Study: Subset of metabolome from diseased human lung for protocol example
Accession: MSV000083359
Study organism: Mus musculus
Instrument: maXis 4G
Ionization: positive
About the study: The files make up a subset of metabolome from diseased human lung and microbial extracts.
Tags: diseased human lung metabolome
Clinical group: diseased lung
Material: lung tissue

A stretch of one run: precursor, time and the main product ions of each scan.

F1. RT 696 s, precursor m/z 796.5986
strong (>30%): 184.073
medium (5-30%): 125.003 146.982 147.978 185.079 621.453 621.489 782.510 782.573 783.564 794.526 794.592 796.589 796.608

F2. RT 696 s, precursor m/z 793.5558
strong (>30%): 184.073
medium (5-30%): 606.515 621.469 622.447 653.542 655.558 782.557 783.508 789.590 789.632 790.483 790.574 791.501 791.570

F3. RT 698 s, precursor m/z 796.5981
strong (>30%): 184.073
medium (5-30%): 146.978 185.074 590.506 621.451 653.555 654.525 655.528 782.578 783.499 783.571 793.523 793.586 794.599

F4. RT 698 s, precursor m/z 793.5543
strong (>30%): 184.073
medium (5-30%): 124.994 146.982 185.074 621.487 653.549 731.484 732.500 782.576 783.569 789.564 789.622 790.556 791.549

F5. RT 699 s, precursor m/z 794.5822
strong (>30%): 184.074
medium (5-30%): 146.978 185.074 606.556 653.533 655.518 745.457 782.572 790.546 791.520 791.577 792.562
weak (<5%): 783.567 790.486

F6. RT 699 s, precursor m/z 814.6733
strong (>30%): 184.072
medium (5-30%): 185.077 186.079 605.535 810.603 811.589 812.528 812.599 814.675
weak (<5%): 104.108 124.995 146.981 804.539 810.566

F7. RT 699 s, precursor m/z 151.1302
strong (>30%): 134.095 135.104 151.129
medium (5-30%): 120.084 121.094 136.107

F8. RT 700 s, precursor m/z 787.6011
strong (>30%): 184.074
medium (5-30%): 185.075 783.566 784.576 787.605
weak (<5%): 124.998 146.983 186.077 785.581

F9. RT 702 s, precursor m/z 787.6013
strong (>30%): 184.074
medium (5-30%): 185.075 783.572 784.572 787.605
weak (<5%): 125.002 146.983 186.077 785.573

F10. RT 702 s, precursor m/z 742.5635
strong (>30%): 184.074
medium (5-30%): 125.000 185.078 351.220 601.460 605.520 742.573

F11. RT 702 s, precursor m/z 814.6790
strong (>30%): 184.073
medium (5-30%): 125.002 146.981 185.077 186.079 804.545 810.540 810.588 811.567 811.591 811.667 812.549 812.598
weak (<5%): 627.541

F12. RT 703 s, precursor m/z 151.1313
strong (>30%): 135.104
medium (5-30%): 134.095 136.106
weak (<5%): 93.059 121.088

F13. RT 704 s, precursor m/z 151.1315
strong (>30%): 135.103
medium (5-30%): 106.058 120.083 134.096 136.107 151.132
weak (<5%): 107.076 122.101

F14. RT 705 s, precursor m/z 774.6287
strong (>30%): 184.073
medium (5-30%): 185.077 734.545 770.548 771.542 772.609 774.620
weak (<5%): 124.997 361.254 385.252 622.478

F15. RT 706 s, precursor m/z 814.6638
strong (>30%): 184.073
medium (5-30%): 124.999 185.075 810.556 810.594 811.511 811.598 812.546 812.604 814.668
weak (<5%): 146.980 186.080 621.435

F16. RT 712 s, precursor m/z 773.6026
strong (>30%): 184.074
medium (5-30%): 146.981 185.079 769.534 769.589 770.439 770.557 770.610 771.570 773.596
weak (<5%): 98.980 124.995 385.281 742.589

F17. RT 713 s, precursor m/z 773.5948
strong (>30%): 184.072
medium (5-30%): 125.001 146.970 185.075 186.079 628.542 769.516 769.592 770.566 771.588
weak (<5%): 98.983 385.267 392.283 771.441

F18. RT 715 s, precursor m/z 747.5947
strong (>30%): 184.073
medium (5-30%): 124.998 185.077 609.514 744.572 745.588
weak (<5%): 186.077 361.278 605.497 605.551 606.524 677.440 677.489 743.568

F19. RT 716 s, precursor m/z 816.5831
strong (>30%): 184.073
medium (5-30%): 125.001 146.979 185.077 758.497 812.566 812.608 813.616 813.630 813.678 813.694 814.596 814.638 814.682

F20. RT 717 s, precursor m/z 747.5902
strong (>30%): 184.074
medium (5-30%): 185.073 744.586 745.519 745.605 747.593
weak (<5%): 124.997 133.098 387.269 605.504 677.419 678.484 743.553 745.567

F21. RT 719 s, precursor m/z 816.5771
strong (>30%): 184.072
medium (5-30%): 124.999 146.980 164.011 185.073 629.554 804.527 808.556 812.623 813.545 813.632 813.688 814.544 814.664

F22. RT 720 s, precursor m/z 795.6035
strong (>30%): 184.073
medium (5-30%): 124.994 146.985 185.079 791.563 792.527 792.576 793.563 795.605
weak (<5%): 186.075 621.488 654.571 782.550 793.516

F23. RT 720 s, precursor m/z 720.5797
strong (>30%): 184.072
medium (5-30%): 124.999 185.076 577.509 578.526 718.066 718.579 718.805

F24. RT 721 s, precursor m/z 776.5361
strong (>30%): 184.073 776.529
medium (5-30%): 125.001 146.983 185.075 362.302 385.251 387.260 772.525 772.598 773.535 773.585 773.623 774.598

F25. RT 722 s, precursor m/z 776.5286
strong (>30%): 184.072
medium (5-30%): 146.979 285.244 339.294 385.269 392.288 593.446 772.525 772.592 773.487 773.586 774.472 774.599 776.526

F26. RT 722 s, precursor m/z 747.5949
strong (>30%): 184.074
medium (5-30%): 185.074 744.591 745.593 747.599
weak (<5%): 125.003 186.076 605.498 605.544 606.518 677.496 677.942 743.566 744.491

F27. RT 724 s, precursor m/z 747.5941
strong (>30%): 184.073
medium (5-30%): 185.074 186.078 677.487 743.582 744.579 745.595
weak (<5%): 124.999 361.277 385.292 568.493 604.545 607.586 743.508

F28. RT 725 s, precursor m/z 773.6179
strong (>30%): 184.074
medium (5-30%): 125.000 146.981 185.077 593.463 769.552 769.600 770.584 771.521 771.590
weak (<5%): 164.006 186.077 593.407 771.456

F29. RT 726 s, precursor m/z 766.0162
strong (>30%): 184.073
medium (5-30%): 146.985 185.075 627.542 762.591 763.548 763.616 764.506 766.024
weak (<5%): 124.997 279.256 625.471 628.537 728.491

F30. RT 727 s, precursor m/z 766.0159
strong (>30%): 184.072
medium (5-30%): 120.967 125.002 146.982 185.078 625.465 625.518 728.501 729.484 762.467 762.534 763.522 764.492 766.019

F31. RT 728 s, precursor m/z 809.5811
strong (>30%): 184.072 809.586
medium (5-30%): 146.980 185.077 186.074 805.547 806.553 807.577
weak (<5%): 124.998 603.510 625.491 626.483 805.499 807.518

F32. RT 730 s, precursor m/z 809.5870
strong (>30%): 184.073
medium (5-30%): 124.998 146.980 185.078 603.536 605.554 805.558 806.568 809.581
weak (<5%): 604.486 625.505 790.507 807.510 807.567

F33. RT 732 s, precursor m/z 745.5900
strong (>30%): 184.072
medium (5-30%): 119.088 185.074 186.088 385.240 601.473 607.460 742.576 743.463 743.512 743.578 743.976 744.010 745.586

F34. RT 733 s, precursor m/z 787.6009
strong (>30%): 184.073
medium (5-30%): 124.998 185.074 605.538 607.516 783.571 784.573 785.511 785.582 787.602
weak (<5%): 146.980 186.072 647.493 728.439

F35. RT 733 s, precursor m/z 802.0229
strong (>30%): 146.982 184.076 621.488 622.487 745.431 745.465 746.450
medium (5-30%): 489.244 502.323 599.480 623.504 747.473 792.621 799.564

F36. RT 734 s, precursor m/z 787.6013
strong (>30%): 184.073
medium (5-30%): 124.995 146.982 185.071 186.068 783.564 784.576 785.583 787.605
weak (<5%): 423.336 441.218 603.488 607.507 785.527

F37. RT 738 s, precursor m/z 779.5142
strong (>30%): 146.978 184.073
medium (5-30%): 125.002 413.260 595.470 599.484 717.457 723.489 728.516 745.485 776.532 777.486 777.529 779.508

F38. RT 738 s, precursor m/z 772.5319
strong (>30%): 184.073 769.587 770.514 770.590
medium (5-30%): 146.981 176.985 185.067 487.233 629.488 727.467 728.472 768.580 769.552 772.535

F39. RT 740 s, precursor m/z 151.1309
strong (>30%): 134.097 135.103 151.132
medium (5-30%): 107.071 120.081 121.081 136.106
weak (<5%): 137.090

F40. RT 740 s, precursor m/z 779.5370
strong (>30%): 184.074
medium (5-30%): 146.980 387.267 573.458 573.500 577.532 578.496 594.450 599.486 718.457 723.489 728.520 776.528 777.497

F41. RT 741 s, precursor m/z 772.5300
strong (>30%): 184.074 770.511
medium (5-30%): 125.002 146.983 164.006 594.465 727.422 727.474 728.497 768.557 768.576 769.580 770.598 772.529

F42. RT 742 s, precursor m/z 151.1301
strong (>30%): 134.096 135.104 151.132
medium (5-30%): 120.079 136.109
weak (<5%): 107.071

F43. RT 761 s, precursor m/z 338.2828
strong (>30%): 338.282
medium (5-30%): 134.094 267.193
weak (<5%): 266.199

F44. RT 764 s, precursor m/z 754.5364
strong (>30%): 146.981 754.533
medium (5-30%): 184.073 239.241 364.259 389.313 549.473 549.498 571.477 572.477 573.483 696.485 752.523 752.561

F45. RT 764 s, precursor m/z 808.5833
strong (>30%): 146.980 184.072 808.574
medium (5-30%): 125.003 185.073 465.193 467.260 603.535 605.510 622.433 627.542 805.547 806.501 806.563

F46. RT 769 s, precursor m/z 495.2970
strong (>30%): 494.569 495.300
medium (5-30%): 495.541 495.577

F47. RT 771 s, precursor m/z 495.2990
strong (>30%): 495.297
medium (5-30%): 494.562 495.563

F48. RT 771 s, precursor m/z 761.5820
strong (>30%): 184.073
medium (5-30%): 124.998 146.986 185.080 293.280 414.288 691.517 755.524 757.484 758.560 759.444 759.513
weak (<5%): 164.012 625.495

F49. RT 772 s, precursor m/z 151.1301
strong (>30%): 134.098 135.104 151.131
medium (5-30%): 120.082 121.082 136.109
weak (<5%): 105.059 107.075 117.064 122.057 122.103 137.108

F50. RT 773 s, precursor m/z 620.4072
strong (>30%): 620.410
medium (5-30%): 617.448 617.515 618.441 618.476

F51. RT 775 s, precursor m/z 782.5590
strong (>30%): 184.071 782.562
medium (5-30%): 124.992 146.982 164.998 185.069 294.296 393.291 577.505 639.571 778.549 779.517 780.014 780.527

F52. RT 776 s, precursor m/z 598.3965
strong (>30%): 598.393
medium (5-30%): 595.391 596.408 596.597

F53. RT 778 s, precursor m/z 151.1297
strong (>30%): 135.105
medium (5-30%): 120.083 134.096 136.111 151.131
weak (<5%): 91.056 93.069 107.081 119.058 121.086 122.092

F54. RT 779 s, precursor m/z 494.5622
strong (>30%): 494.563
weak (<5%): 270.321

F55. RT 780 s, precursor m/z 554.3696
strong (>30%): 554.369
medium (5-30%): 551.622 552.357 552.393
weak (<5%): 551.899

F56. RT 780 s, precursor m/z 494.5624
strong (>30%): 494.563
weak (<5%): 135.004 242.276 270.316

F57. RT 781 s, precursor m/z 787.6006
strong (>30%): 184.073
medium (5-30%): 146.982 164.002 185.074 186.075 506.266 605.547 606.539 783.505 783.549 784.573 787.601

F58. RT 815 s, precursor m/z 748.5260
strong (>30%): 709.381 710.386 711.382
medium (5-30%): 184.075 385.272 693.340 712.358 745.541 745.601 746.484 746.536 746.560
weak (<5%): 164.002 678.490

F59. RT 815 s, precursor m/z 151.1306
strong (>30%): 135.104 151.131
medium (5-30%): 120.081 134.096 136.109
weak (<5%): 91.057 107.072 118.062 122.093 133.089 137.109

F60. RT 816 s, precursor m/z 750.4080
strong (>30%): 709.382 710.378 711.367
medium (5-30%): 184.074 653.293 693.315 693.366 712.359 748.532
weak (<5%): 149.125 364.233

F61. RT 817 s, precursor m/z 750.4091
strong (>30%): 709.380 710.390 711.387
medium (5-30%): 184.071 693.304 693.322 693.344 694.347 695.356 712.387 747.583
weak (<5%): 549.457 696.356 748.526

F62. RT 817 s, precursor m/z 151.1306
strong (>30%): 134.095 135.105
medium (5-30%): 120.080 121.088 136.109 151.131
weak (<5%): 107.070 118.068 137.086 149.110

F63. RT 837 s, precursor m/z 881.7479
strong (>30%): 217.111 283.027 347.091 576.501 723.516 878.068 879.648

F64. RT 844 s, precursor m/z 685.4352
strong (>30%): 685.435
weak (<5%): 683.528

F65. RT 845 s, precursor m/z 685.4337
strong (>30%): 685.432

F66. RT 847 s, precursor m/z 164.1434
strong (>30%): 134.095 164.143
medium (5-30%): 120.083 135.102 136.102 147.106 148.111 149.120 150.125 162.114
weak (<5%): 121.093

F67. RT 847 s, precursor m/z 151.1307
strong (>30%): 134.097 135.105
medium (5-30%): 120.083 136.108 151.130
weak (<5%): 106.064 108.084 119.069 121.084 139.062

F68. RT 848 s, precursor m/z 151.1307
strong (>30%): 134.098 135.105 151.128
medium (5-30%): 120.080 136.107
weak (<5%): 106.055 107.074 121.087

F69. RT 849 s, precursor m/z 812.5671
strong (>30%): 150.128 184.073
medium (5-30%): 151.130 185.067 808.596 809.591 810.520 810.608

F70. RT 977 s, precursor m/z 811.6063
strong (>30%): 184.072
medium (5-30%): 125.004 146.980 185.078 207.988 629.563 807.563 808.538 808.589 809.532 809.596 811.612
weak (<5%): 262.048 627.531

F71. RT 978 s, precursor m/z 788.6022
strong (>30%): 184.073
medium (5-30%): 124.985 146.984 185.080 186.078 603.533 605.551 785.598 786.546 786.597 788.608
weak (<5%): 267.250 604.508 784.551

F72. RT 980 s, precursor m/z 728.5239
strong (>30%): 184.071
medium (5-30%): 146.981 185.082 726.473 728.519
weak (<5%): 124.997 523.473

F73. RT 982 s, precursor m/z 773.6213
strong (>30%): 184.073
medium (5-30%): 125.007 185.072 756.549 770.564 770.605 771.510 771.583 773.631
weak (<5%): 734.555

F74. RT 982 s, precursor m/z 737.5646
strong (>30%): 184.074 734.563
medium (5-30%): 185.076 733.553 735.565
weak (<5%): 125.001 166.054 186.079 361.255

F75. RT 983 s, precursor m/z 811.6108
strong (>30%): 184.074
medium (5-30%): 125.000 185.073 807.545 808.576 809.578 811.608
weak (<5%): 109.107 146.980 186.078 208.000 341.303 627.521 782.570

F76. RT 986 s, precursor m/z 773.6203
strong (>30%): 184.073
medium (5-30%): 146.986 185.076 186.063 195.001 632.588 760.507 760.574 769.556 770.578 771.537 771.554 771.574 771.615

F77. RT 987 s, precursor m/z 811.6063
strong (>30%): 184.074
medium (5-30%): 185.076 808.557 809.580 811.613
weak (<5%): 125.000 133.102 146.980 150.130 262.048 628.577 652.571 807.515 807.579

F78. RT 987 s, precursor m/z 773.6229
strong (>30%): 184.071
medium (5-30%): 146.979 185.078 769.573 770.555 770.600 771.588 773.629
weak (<5%): 104.100 754.523 755.512 756.456 757.549 760.588

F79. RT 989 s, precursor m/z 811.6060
strong (>30%): 184.074
medium (5-30%): 185.078 807.568 808.584 809.588 811.607
weak (<5%): 124.996 146.979 149.131 150.133 166.059 186.080 262.052 627.511

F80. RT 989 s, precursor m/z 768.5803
strong (>30%): 184.073 768.583
medium (5-30%): 124.999 146.982 166.067 185.079 754.557 755.537 756.533 757.576 758.554 764.543 766.586
weak (<5%): 120.970

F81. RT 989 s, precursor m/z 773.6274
strong (>30%): 184.075
medium (5-30%): 125.005 146.975 185.078 186.077 629.562 723.513 754.539 756.516 760.582 769.609 770.603 771.599 773.628

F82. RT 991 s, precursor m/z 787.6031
strong (>30%): 184.074
medium (5-30%): 124.999 185.080 783.559 784.577 787.606
weak (<5%): 146.981 186.062 603.514 605.567 782.545 782.562 783.582 785.600

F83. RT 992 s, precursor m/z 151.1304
strong (>30%): 134.097 135.103
medium (5-30%): 120.079 121.087 136.106 148.116

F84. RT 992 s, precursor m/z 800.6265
strong (>30%): 184.071
medium (5-30%): 146.984 185.070 754.530 756.522 780.565 782.570 783.527 796.518 796.594 796.631 797.636 798.532 798.641

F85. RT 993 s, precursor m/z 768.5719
strong (>30%): 184.073
medium (5-30%): 146.983 185.074 756.548 758.562 766.518 766.578 768.573
weak (<5%): 125.000 162.962 697.481 754.517 755.542 761.606

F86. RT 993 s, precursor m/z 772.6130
strong (>30%): 184.073
medium (5-30%): 125.000 146.982 185.078 756.496 756.554 757.548 768.520 768.583 769.591 770.607 772.604
weak (<5%): 577.500 760.586

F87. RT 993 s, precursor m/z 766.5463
strong (>30%): 184.073
medium (5-30%): 125.003 146.982 185.072 478.332 625.534 742.586 754.471 754.516 756.484 756.532 762.589 763.597 764.563

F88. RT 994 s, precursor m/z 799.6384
strong (>30%): 184.074
medium (5-30%): 146.987 185.078 186.071 577.465 783.542 794.629 795.572 795.618 796.525 796.599 797.552 797.606 799.634

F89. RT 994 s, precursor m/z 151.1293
strong (>30%): 135.104
medium (5-30%): 120.080 121.091 134.092 136.107 151.130
weak (<5%): 122.057

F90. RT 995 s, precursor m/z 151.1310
strong (>30%): 135.105
medium (5-30%): 120.081 134.094 136.107 151.132
weak (<5%): 106.063 121.092 122.092 133.085 148.111

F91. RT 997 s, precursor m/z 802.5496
strong (>30%): 184.074
medium (5-30%): 146.983 185.079 780.496 780.561 782.566 783.527 798.615 799.456 799.572 799.644 800.599 800.661 802.539
